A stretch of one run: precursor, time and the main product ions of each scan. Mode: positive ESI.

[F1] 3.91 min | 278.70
98.76 4
148.80 39
166.10 13
166.71 36
204.49 100
206.70 3
217.95 10
222.55 6
232.54 4
245.69 7
248.95 6
260.70 6

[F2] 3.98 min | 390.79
112.56 4
148.89 100
166.67 58
260.36 21
278.63 66

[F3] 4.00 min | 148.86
72.43 6
102.78 5
105.77 13
116.44 100
120.76 10
129.69 10
130.71 23
132.64 11
134.56 68
138.12 7
148.91 57

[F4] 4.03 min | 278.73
132.68 15
148.86 100
165.21 18
166.56 83
203.74 66
204.49 82
205.16 24
214.85 11
233.15 9
239.51 9
250.24 13
259.62 8
262.91 23
278.47 34

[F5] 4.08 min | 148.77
101.81 12
113.82 7
116.46 100
120.66 16
130.80 9
134.36 52
148.73 27

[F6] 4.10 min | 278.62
146.71 7
148.88 80
150.85 19
166.57 83
186.62 9
198.57 6
203.80 26
204.68 100
222.74 6
232.65 58
250.69 11
260.34 61
261.57 21
270.38 8

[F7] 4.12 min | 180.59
62.64 6
95.77 5
118.44 3
121.93 17
122.66 33
134.60 13
147.78 3
148.59 11
152.80 22
162.60 100
163.65 9
166.31 31
170.45 5
180.88 16

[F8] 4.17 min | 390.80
148.85 100
165.92 4
166.69 48
260.33 18
278.63 71

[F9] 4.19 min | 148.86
46.01 14
72.97 46
84.68 8
90.58 11
101.20 17
110.54 14
116.53 100
120.69 55
129.81 17
130.61 12
134.35 57
135.02 10
138.46 18
148.83 76

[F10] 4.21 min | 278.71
143.67 6
148.85 100
166.36 27
200.57 5
204.46 78
221.21 5
242.56 6
260.68 28
263.50 3
264.59 6
279.06 22

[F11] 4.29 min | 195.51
88.84 6
100.51 5
132.71 21
150.70 20
162.58 42
163.64 100
166.19 4
166.83 9
175.75 8
176.83 77
179.37 24
180.33 42
181.22 12
186.96 15

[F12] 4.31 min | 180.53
104.31 4
105.01 6
117.77 20
119.72 10
122.74 10
148.65 20
151.00 11
152.45 19
162.19 47
162.80 100
163.55 4
166.40 17
180.24 14
180.85 20

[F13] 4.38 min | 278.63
148.94 64
160.54 8
162.80 16
166.66 29
203.07 5
204.43 100
218.89 7
233.88 4
242.95 8
248.43 23
258.82 6

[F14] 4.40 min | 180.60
75.69 4
94.03 8
110.51 7
117.83 26
120.89 13
122.83 30
148.63 22
150.38 14
151.55 14
162.61 100
165.59 20
166.39 7
180.80 15

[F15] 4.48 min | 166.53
100.73 9
102.23 14
104.79 98
107.03 23
119.86 7
122.02 11
130.80 9
133.99 24
134.67 17
138.03 9
148.75 100
149.69 30
152.36 61
166.71 67

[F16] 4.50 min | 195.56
88.55 17
98.73 8
120.78 10
122.96 18
124.73 10
132.82 12
150.71 22
163.15 65
163.77 53
166.86 55
176.50 25
180.19 17
181.27 100
195.57 7

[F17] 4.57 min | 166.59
104.77 52
106.67 6
119.83 9
133.68 10
134.67 15
138.94 19
148.72 100
151.36 4
152.46 65
166.77 26

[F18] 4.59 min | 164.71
104.83 48
118.49 15
120.76 13
131.59 18
132.60 98
133.58 45
134.73 13
135.71 16
136.68 14
146.65 14
149.47 72
150.43 100
152.62 11
164.97 30

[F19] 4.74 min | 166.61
94.82 11
104.82 28
105.61 5
110.90 8
120.72 19
121.49 4
124.77 5
127.83 13
134.60 23
138.76 14
148.67 100
152.07 14
152.69 5
166.79 36

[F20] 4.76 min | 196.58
106.95 6
112.52 4
114.70 4
140.73 4
160.08 4
163.60 100
164.67 8
168.90 16
177.94 14
178.91 8
179.90 5
181.45 80
182.44 4
196.77 23

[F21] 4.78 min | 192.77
95.01 12
116.66 13
141.64 15
144.24 37
145.75 20
146.82 14
148.70 29
162.66 23
164.60 100
174.45 63
177.56 50
178.18 4
192.79 98

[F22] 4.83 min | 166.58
94.63 45
104.59 36
120.62 50
123.11 5
132.57 18
134.57 19
138.70 25
148.57 100
150.90 30
152.45 82
166.93 20

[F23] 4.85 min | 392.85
148.91 80
149.93 42
166.65 54
167.52 21
168.68 3
257.43 5
258.88 7
260.43 18
261.37 18
278.72 39
279.66 100

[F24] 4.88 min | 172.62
84.63 9
85.78 13
122.24 10
126.63 4
135.78 4
136.59 14
139.49 100
140.80 7
153.71 69
154.47 23
155.47 10
157.60 71
158.42 26
172.58 23

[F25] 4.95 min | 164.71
86.72 9
104.68 18
108.83 14
117.53 11
120.51 13
131.64 58
132.70 60
133.47 22
136.60 9
145.86 8
149.34 26
150.46 100
151.30 16
164.80 32

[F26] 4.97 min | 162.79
80.72 6
104.84 5
106.60 39
116.87 10
117.89 4
118.74 19
129.64 5
130.57 31
134.95 4
144.83 26
147.87 12
148.58 39
149.50 8
162.91 100

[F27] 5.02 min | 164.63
104.55 10
105.43 8
117.58 4
118.70 9
119.52 25
131.57 37
132.42 47
133.51 54
134.62 9
145.49 7
146.62 22
149.47 100
150.45 45
164.52 7

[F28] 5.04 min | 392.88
148.86 100
149.90 59
166.62 50
167.65 34
237.96 4
258.81 6
260.31 22
261.43 37
262.53 6
270.66 3
278.64 42
279.70 68
280.53 5
339.08 5

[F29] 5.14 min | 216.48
112.57 10
147.80 6
160.69 13
162.64 9
165.76 32
171.44 6
180.52 11
186.55 16
198.48 100

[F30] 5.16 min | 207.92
135.20 8
144.86 38
148.22 9
164.72 7
174.75 19
177.96 5
179.16 28
188.55 28
190.75 26
192.92 17
193.54 100
207.89 12

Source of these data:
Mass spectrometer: LCQ Advantage
Study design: Pseudomonas aeruginosa PA14 was grown with or without the bile acid taurolithocholic acid (TLCA) to see how it alters specialized metabolism. Extracts were separated into fractions A-G and analysed by tandem MS, with media-only and media plus TLCA controls.
Run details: run type: medium control; treatment: untreated
Title: Biofilm inhibitor taurolithocholic acid alters colony morphology, specialized metabolism, and virulence of Pseudomonas aeruginosa
